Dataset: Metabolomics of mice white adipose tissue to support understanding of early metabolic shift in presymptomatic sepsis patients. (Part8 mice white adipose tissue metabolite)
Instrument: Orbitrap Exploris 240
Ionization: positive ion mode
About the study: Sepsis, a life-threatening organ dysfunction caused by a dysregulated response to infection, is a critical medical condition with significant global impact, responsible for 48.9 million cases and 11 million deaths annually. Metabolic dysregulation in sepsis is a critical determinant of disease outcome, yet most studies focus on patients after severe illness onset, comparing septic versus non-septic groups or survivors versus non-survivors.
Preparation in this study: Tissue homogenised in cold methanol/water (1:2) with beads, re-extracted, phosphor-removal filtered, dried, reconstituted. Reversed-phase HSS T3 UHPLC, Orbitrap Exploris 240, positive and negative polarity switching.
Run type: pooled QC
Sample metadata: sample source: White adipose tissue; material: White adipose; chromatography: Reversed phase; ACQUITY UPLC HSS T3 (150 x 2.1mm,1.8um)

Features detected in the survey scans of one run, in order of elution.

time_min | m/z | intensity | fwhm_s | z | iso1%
9.26 | 574.449 | 4.4e5 | 3 | - | -
9.26 | 415.210 | 3.7e5 | 5 | - | -
9.26 | 201.185 | 3.5e5 | 3 | - | -
9.26 | 306.264 | 3.2e5 | 4 | - | -
9.26 | 372.347 | 3.0e5 | 3 | - | -
9.26 | 375.146 | 2.5e5 | 3 | - | -
9.26 | 81.070 | 2.1e5 | 33 | - | -
9.26 | 377.254 | 1.7e5 | 3 | - | -
9.26 | 165.164 | 1.3e5 | 3 | - | -
9.26 | 85.101 | 1.3e5 | 16 | - | -
9.26 | 789.481 | 1.1e5 | 5 | - | -
9.26 | 123.092 | 1.1e5 | 42 | - | -
9.26 | 282.883 | 1.0e5 | 25 | - | -
9.26 | 213.160 | 8.9e4 | 13 | - | -
9.27 | 318.244 | 5.9e5 | 3 | - | -
9.27 | 579.404 | 5.5e5 | 3 | - | -
9.27 | 95.085 | 4.3e5 | 5 | - | -
9.27 | 323.200 | 3.5e5 | 5 | - | -
9.27 | 83.086 | 2.7e5 | 8 | - | -
9.27 | 337.216 | 2.1e5 | 3 | - | -
9.27 | 332.261 | 2.0e5 | 3 | - | -
9.27 | 215.200 | 2.0e5 | 3 | - | -
9.27 | 315.234 | 1.9e5 | 3 | - | -
9.27 | 115.039 | 1.8e5 | 11 | - | -
9.27 | 408.295 | 1.2e5 | 5 | - | -
9.27 | 654.332 | 1.1e5 | 5 | - | -
9.27 | 128.107 | 9.3e4 | 14 | - | -
9.27 | 243.195 | 9.0e4 | 10 | - | -
9.28 | 363.311 | 7.0e5 | 4 | 1 | 20
9.28 | 310.238 | 3.8e5 | 4 | - | -
9.28 | 385.293 | 3.6e5 | 5 | - | -
9.28 | 746.613 | 2.9e5 | 5 | - | -
9.28 | 709.334 | 2.4e5 | 7 | - | -
9.28 | 637.468 | 2.4e5 | 20 | - | -
9.28 | 97.101 | 1.0e5 | 11 | - | -
9.29 | 503.205 | 3.9e5 | 4 | - | -
9.29 | 233.190 | 3.4e5 | 5 | - | -
9.29 | 394.352 | 1.8e5 | 4 | - | -
9.29 | 655.512 | 1.7e5 | 5 | - | -
9.29 | 366.865 | 9.7e4 | 10 | - | -
